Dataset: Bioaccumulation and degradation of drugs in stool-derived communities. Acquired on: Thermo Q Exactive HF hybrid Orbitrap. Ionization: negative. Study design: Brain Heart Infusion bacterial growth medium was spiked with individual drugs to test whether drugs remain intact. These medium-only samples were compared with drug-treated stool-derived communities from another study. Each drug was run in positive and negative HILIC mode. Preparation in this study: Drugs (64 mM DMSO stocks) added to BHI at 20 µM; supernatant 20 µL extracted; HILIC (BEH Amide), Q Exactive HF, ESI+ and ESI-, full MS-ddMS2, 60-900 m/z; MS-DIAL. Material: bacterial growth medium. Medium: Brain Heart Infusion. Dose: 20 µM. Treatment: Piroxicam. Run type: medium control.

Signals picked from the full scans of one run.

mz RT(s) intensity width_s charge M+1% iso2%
428.167 66 1.7e5 7 - - -
272.162 66 1.7e5 6 - - -
509.169 66 1.3e5 4 - - -
295.052 67 2.2e5 5 - - -
472.188 67 1.8e5 4 - - -
182.118 67 1.8e5 8 - - -
197.012 67 1.6e5 12 - - -
226.108 67 1.5e5 5 - - -
181.071 67 1.3e5 4 - - -
291.200 67 1.3e5 20 - - -
147.029 67 1.3e6 7 1 8 -
148.062 67 8.6e5 7 1 8 -
101.024 67 8.0e5 6 - - -
263.080 67 2.4e5 5 - - -
317.136 67 2.3e5 4 - - -
143.034 67 1.9e5 7 - - -
162.839 67 1.6e5 8 - - -
455.215 67 1.3e6 4 1 21 -
376.165 67 5.2e5 16 - - -
283.130 67 2.8e5 10 - - -
238.049 67 2.7e5 7 - - -
316.065 67 2.5e5 6 - - -
430.183 67 1.9e5 4 - - -
167.082 67 1.9e5 6 - - -
337.030 67 1.5e5 7 - - -
160.841 67 1.4e5 10 - - -
372.214 67 1.4e5 5 - - -
105.018 67 1.3e5 6 - - -
174.077 68 1.4e6 5 1 7 -
327.029 68 3.0e5 6 - - -
378.161 68 1.8e5 14 - - -
500.216 68 1.7e5 5 - - -
477.197 68 1.4e5 4 - - -
168.066 68 1.2e6 8 - - -
230.067 68 5.1e5 7 - - -
228.100 68 2.1e5 7 - - -
89.039 69 6.6e5 3 - - -
227.168 69 4.0e5 5 - - -
186.077 69 2.7e5 6 - - -
568.299 69 1.5e5 15 - - -
203.997 69 4.9e5 8 - - -
196.072 69 2.4e5 6 - - -
201.051 69 2.0e5 7 - - -
256.119 69 1.8e5 11 - - -
161.026 69 1.4e5 11 - - -
350.149 69 1.3e5 8 - - -
175.061 70 5.9e5 10 - - -
227.038 70 2.3e5 2 - - -
502.231 70 2.2e5 9 1 36 -
248.078 70 2.0e5 8 - - -
296.125 70 1.7e5 9 - - -
169.061 70 1.5e5 7 - - -
211.072 70 1.5e6 5 - - -
403.184 70 2.1e5 16 - - -
314.115 70 1.3e5 7 - - -
138.055 70 1.3e5 19 - - -
213.124 70 6.9e5 17 1 12 -
182.093 70 3.7e5 7 - - -
273.146 70 1.8e5 9 - - -
377.168 70 1.4e5 11 - - -
61.987 71 5.5e5 3 - - -
364.152 71 1.7e5 8 - - -
80.916 71 5.9e5 2 - - -
78.918 71 5.2e5 2 - - -
335.092 71 2.4e5 9 - - -
157.011 71 1.9e5 9 - - -
199.072 71 1.3e5 10 - - -
310.097 72 3.3e5 6 - - -
206.013 72 2.0e5 13 - - -
326.111 72 1.7e5 7 - - -
185.056 72 1.4e5 6 - - -
258.092 72 3.1e5 7 - - -
454.181 72 1.7e5 14 - - -
164.035 72 1.6e5 8 - - -
239.077 73 1.5e5 5 - - -
317.948 73 1.3e5 4 - - -
204.041 73 1.1e6 6 1 11 -
345.121 73 4.9e5 10 - - -
171.946 73 3.0e5 16 - - -
356.044 73 2.2e5 6 - - -
160.051 73 1.9e5 6 - - -
362.111 73 1.4e5 8 - - -
226.120 73 4.6e5 9 - - -
149.045 73 4.4e5 5 - - -
206.789 73 2.7e5 11 - - -
140.985 73 2.1e5 25 - - -
424.150 73 1.5e5 16 - - -
230.970 73 1.4e5 10 - - -
319.945 73 1.3e5 5 - - -
231.044 73 1.3e5 6 - - -
320.125 74 7.1e5 8 1 17 -
195.051 74 2.9e5 5 - - -
300.119 74 2.8e5 8 - - -
354.046 74 2.4e5 5 - - -
257.114 74 5.4e5 19 - - -
309.046 74 2.3e5 7 - - -
435.189 75 3.3e5 7 - - -
311.044 75 2.6e5 7 - - -
227.163 75 1.5e5 5 - - -
299.115 75 1.2e6 9 - - -
321.071 75 2.0e5 7 - - -
333.083 75 1.8e5 8 - - -
289.002 76 6.5e5 7 1 13 -
227.108 76 3.5e5 4 - - -
373.173 76 3.3e5 4 - - -
224.988 76 3.2e5 5 - - -
131.034 76 2.4e5 7 - - -
259.055 76 1.5e5 4 - - -
280.104 76 1.5e5 5 - - -
228.972 76 1.4e5 10 - - -
287.004 76 7.4e5 6 - - -
177.040 76 6.1e5 15 - - -
226.986 76 3.2e5 5 - - -
89.039 76 3.0e5 5 - - -
276.120 76 2.3e5 4 - - -
527.226 76 2.0e5 10 - - -
314.172 76 5.8e5 19 - - -
379.041 76 5.4e5 7 - - -
183.113 76 5.3e5 13 - - -
309.028 76 2.6e5 10 - - -
227.044 76 2.2e5 7 - - -
223.080 76 2.2e5 7 - - -
89.009 76 2.1e5 7 - - -
444.181 76 1.9e5 9 - - -
338.136 76 1.8e5 5 - - -
381.039 77 5.1e5 7 1 25 -
358.162 77 3.7e5 5 - - -
450.189 77 1.8e5 7 - - -
339.056 77 1.5e5 9 - - -
215.067 77 1.3e5 14 - - -
430.174 77 1.3e5 3 - - -
174.057 77 1.3e5 3 - - -
182.045 77 6.0e5 8 - - -
421.118 77 3.3e5 9 - - -
261.109 77 2.1e5 6 - - -
198.038 77 2.0e5 5 - - -
113.008 77 1.8e5 8 - - -
252.737 78 3.2e5 9 - - -
307.030 78 2.3e5 9 - - -
227.038 78 1.9e5 7 - - -
138.019 78 1.5e5 39 - - -
229.976 78 1.4e5 5 - - -
380.146 78 4.8e5 6 - - -
259.102 78 2.6e5 11 - - -
182.824 78 1.8e5 8 - - -
275.981 78 1.8e5 5 - - -
287.705 78 1.7e5 9 - - -
89.040 78 1.6e5 5 - - -
335.110 78 2.0e5 5 - - -
196.061 78 2.0e5 8 - - -
292.691 78 2.0e5 7 - - -
329.657 78 1.5e5 7 - - -
294.688 79 6.2e5 7 - - -
394.098 79 4.8e5 9 - - -
199.108 79 3.7e5 11 - - -
204.791 79 2.0e5 11 - - -
331.655 79 1.6e5 8 - - -
373.607 79 1.5e5 5 - - -
208.786 79 1.5e5 11 - - -
301.769 79 1.4e5 9 3 71 -
377.603 79 1.4e5 7 - - -
116.920 79 1.4e5 27 - - -
420.114 79 1.6e6 10 - - -
422.112 79 1.5e6 10 1 20 -
250.739 79 5.0e5 9 - - -
396.096 79 4.4e5 7 - - -
296.097 79 4.1e5 9 - - -
197.093 79 2.8e5 13 - - -
375.605 79 2.2e5 5 - - -
285.708 79 1.7e5 9 - - -
144.923 80 6.1e5 34 - - -
331.012 80 4.5e5 6 - - -
248.741 80 2.3e5 9 - - -
298.684 80 2.1e5 8 - - -
507.165 80 1.8e5 5 - - -
171.041 80 6.6e5 5 - - -
285.976 80 6.3e5 5 - - -
296.686 80 5.4e5 7 - - -
204.051 80 4.6e5 9 - - -
329.014 80 4.6e5 7 - - -
297.028 80 2.4e5 6 - - -
283.978 81 6.4e5 5 - - -
241.002 81 5.6e5 4 - - -
250.057 81 4.4e5 8 - - -
356.147 81 2.6e5 5 - - -
290.136 81 1.7e5 5 - - -
287.014 81 1.5e5 8 - - -
283.103 81 1.4e5 6 - - -
474.246 81 1.3e5 4 - - -
239.004 81 5.9e5 5 - - -
307.012 81 3.3e5 4 - - -
251.023 81 2.2e5 11 - - -
289.012 81 1.9e5 10 - - -
222.765 81 1.7e5 10 - - -
341.016 81 1.4e5 7 - - -
268.019 81 1.4e5 4 - - -
212.977 81 1.4e5 5 - - -
243.099 81 1.0e6 10 1 13 -
273.070 81 2.9e5 5 - - -
426.244 81 2.3e5 8 - - -
383.146 81 2.2e5 7 - - -
505.167 81 1.7e5 7 - - -
246.098 81 1.3e5 16 - - -
305.014 82 3.0e5 3 - - -
227.093 82 2.7e5 5 - - -
432.163 82 2.2e5 7 - - -
339.002 82 1.6e5 3 - - -
409.173 82 1.3e5 5 - - -
453.200 82 6.7e5 4 1 27 -
293.136 82 5.3e5 5 - - -
156.101 82 3.1e5 6 - - -
262.039 82 3.0e5 8 - - -
325.013 82 2.8e5 6 - - -
189.096 82 2.0e5 16 - - -
337.004 82 1.5e5 5 - - -
219.077 83 7.6e5 9 - - -
475.183 83 5.7e5 4 1 23 -
385.173 83 3.9e5 4 - - -
167.001 83 3.7e5 8 - - -
387.189 83 3.2e5 6 - - -
202.018 83 2.9e5 10 - - -
287.994 83 1.5e5 13 - - -
227.164 83 1.4e5 9 - - -
421.173 83 1.3e5 5 - - -
87.008 83 1.4e6 3 - - -
451.184 83 1.2e6 4 1 26 -
82.953 83 6.9e5 21 - - -
61.987 83 6.6e5 12 - - -
477.199 83 4.0e5 9 - - -
359.146 83 3.0e5 4 - - -
165.066 83 2.8e5 4 - - -
430.147 83 2.5e5 5 - - -
293.076 83 2.1e5 6 - - -
511.183 83 1.9e5 5 - - -
271.094 83 1.6e5 5 - - -
190.050 83 1.3e5 15 - - -
466.147 83 1.3e5 5 - - -
100.933 84 9.2e5 9 - - -
113.035 84 5.8e5 9 - - -
114.019 84 4.2e5 7 - - -
487.184 84 4.1e5 4 1 24 -
267.109 84 3.9e5 9 - - -
338.109 84 3.2e5 6 - - -
436.184 84 2.9e5 5 - - -
406.162 84 2.7e5 6 - - -
489.200 84 2.7e5 6 - - -
285.065 84 2.7e5 9 - - -
388.188 84 2.3e5 8 1 34 -
523.184 84 1.4e5 4 - - -
142.050 84 3.1e5 11 - - -
240.028 84 2.7e5 9 - - -
181.098 84 2.6e5 6 - - -
316.151 84 2.4e5 6 - - -
269.114 84 2.3e5 32 - - -
117.074 84 2.0e5 9 - - -
275.095 84 1.4e5 8 - - -
382.162 84 6.5e5 6 1 18 -
222.974 84 4.5e5 13 - - -
270.099 84 3.7e5 5 - - -
216.051 84 2.4e5 8 - - -
226.085 84 2.3e5 5 - - -
361.125 84 2.0e5 6 - - -
71.013 84 1.8e5 16 - - -
156.072 84 1.7e5 6 - - -
201.038 84 1.4e5 11 - - -
384.178 84 1.4e5 10 - - -
314.115 85 1.2e6 6 1 25 -
156.041 85 6.8e5 6 - - -
61.987 85 6.3e5 3 - - -
182.996 85 5.5e5 11 - - -
303.083 85 2.1e5 8 - - -
157.061 85 2.0e5 7 - - -
358.198 85 1.6e5 9 - - -
224.054 85 1.4e5 5 - - -
263.071 85 1.1e6 17 - - -
411.225 85 6.8e5 8 - - -
201.088 85 5.4e5 8 - - -
247.044 85 2.9e5 14 - - -
113.006 85 2.7e5 8 - - -
257.078 85 2.2e5 7 - - -
215.973 85 2.2e5 14 - - -
270.059 85 1.5e5 6 - - -
290.125 86 2.5e5 7 - - -
232.975 86 2.3e5 12 - - -
274.130 86 1.9e5 5 - - -
198.077 86 1.7e5 13 - - -
182.057 86 1.7e5 7 - - -
313.141 86 4.0e5 6 - - -
225.024 86 1.7e5 2 - - -
336.130 86 1.6e5 8 - - -
115.920 86 1.1e6 30 - - -
100.933 86 8.0e5 3 - - -
367.163 86 3.1e5 5 - - -
202.072 86 2.6e5 10 - - -
246.065 86 2.2e5 7 - - -
306.120 86 2.2e5 8 - - -
96.008 86 2.1e5 6 - - -
412.228 86 1.5e5 7 - - -
301.997 86 1.4e5 8 - - -
391.136 86 1.4e5 6 - - -
410.160 86 1.3e5 5 - - -
125.046 87 9.5e5 7 - - -
159.046 87 5.5e5 12 - - -
203.082 87 2.6e5 5 - - -
325.184 87 1.3e5 12 - - -
216.088 87 1.6e6 5 1 9 -
246.088 87 5.2e5 6 - - -
213.088 87 1.7e5 11 - - -
126.066 87 1.6e5 7 - - -
158.050 87 1.6e5 13 - - -
248.033 88 5.0e5 5 1 18 34
369.130 88 4.0e5 4 - - -
298.105 88 2.2e5 5 - - -
332.021 88 2.1e5 10 - - -
153.066 88 1.4e5 11 - - -
213.059 88 4.4e5 6 - - -
133.056 88 3.0e5 7 - - -
339.123 88 1.8e5 6 - - -
346.115 89 5.5e5 5 1 16 -
248.024 89 4.5e5 6 - - -
326.049 89 4.4e5 5 - - -
333.083 89 2.5e5 8 - - -
398.193 89 2.2e5 7 - - -
259.094 89 1.8e5 8 - - -
245.045 89 1.8e5 9 - - -
256.838 89 1.8e5 14 - - -
218.026 89 1.6e5 8 - - -
310.120 89 4.3e5 8 - - -
258.062 89 4.2e5 5 - - -
152.035 89 3.3e5 5 - - -
241.184 89 1.8e5 4 - - -
137.035 89 1.4e5 12 - - -
86.993 89 1.3e5 8 - - -
100.933 90 7.0e5 8 - - -
300.073 90 2.2e5 5 - - -
179.034 90 2.0e5 8 - - -
296.042 90 1.6e5 6 - - -
454.183 90 5.6e5 5 1 21 -
316.107 90 4.5e5 7 - - -
183.041 90 1.6e5 11 - - -
119.034 91 7.5e5 2 - - -
376.181 91 2.9e5 10 - - -
176.082 91 2.7e5 8 - - -
311.169 91 1.3e5 22 - - -
196.072 91 5.6e5 6 - - -
270.066 91 4.2e5 6 - - -
200.056 91 3.6e5 6 - - -
224.104 91 2.0e5 8 - - -
264.088 91 1.7e5 6 - - -
430.220 91 1.6e5 6 - - -
305.216 91 1.5e5 10 - - -
204.993 91 1.4e5 9 - - -
232.939 92 1.7e5 10 - - -
133.079 92 5.9e5 8 - - -
214.108 92 2.8e5 10 - - -
291.200 92 2.2e5 8 - - -
342.027 92 1.4e5 5 - - -
424.176 92 8.2e5 6 1 16 -
357.080 92 1.8e5 5 - - -
500.226 93 2.3e5 8 - - -
209.066 93 1.5e5 15 - - -
229.037 93 1.5e5 7 - - -
155.046 93 1.5e5 8 - - -
189.034 93 1.0e6 6 - - -
128.071 94 4.2e5 8 - - -
119.028 94 1.6e5 4 - - -
270.110 94 1.5e5 6 - - -
431.161 94 1.3e5 5 - - -
215.103 94 7.4e5 14 1 11 -
302.092 94 5.2e5 3 - - -
119.009 94 4.5e5 5 - - -
414.188 94 3.4e5 7 - - -
184.043 94 2.9e5 6 - - -
470.161 94 2.7e5 6 - - -
191.014 94 2.1e5 11 - - -
235.926 94 1.8e5 23 - - -
278.100 94 1.6e5 10 - - -
172.061 95 1.3e6 8 1 9 -
321.109 95 3.1e5 6 - - -
261.079 95 3.1e5 5 - - -
277.184 95 2.6e5 7 - - -
348.076 95 1.8e5 3 - - -
381.116 95 1.6e5 5 - - -
145.031 95 1.3e5 5 - - -
247.063 95 1.1e6 4 - - -
236.056 95 5.4e5 13 1 21 -
233.028 95 4.4e5 5 - - -
246.067 95 2.9e5 3 - - -
187.022 95 2.5e5 5 - - -
292.997 95 2.2e5 3 - - -
410.134 95 2.2e5 4 - - -
165.019 95 2.0e5 17 - - -
292.104 95 1.9e5 6 - - -
236.999 95 1.6e5 16 - - -
183.077 95 1.5e5 5 - - -
147.026 95 2.6e5 4 - - -
457.231 95 2.5e5 7 - - -
261.059 95 1.5e5 3 - - -
364.146 95 1.5e5 5 - - -
160.061 96 1.0e6 7 - - -
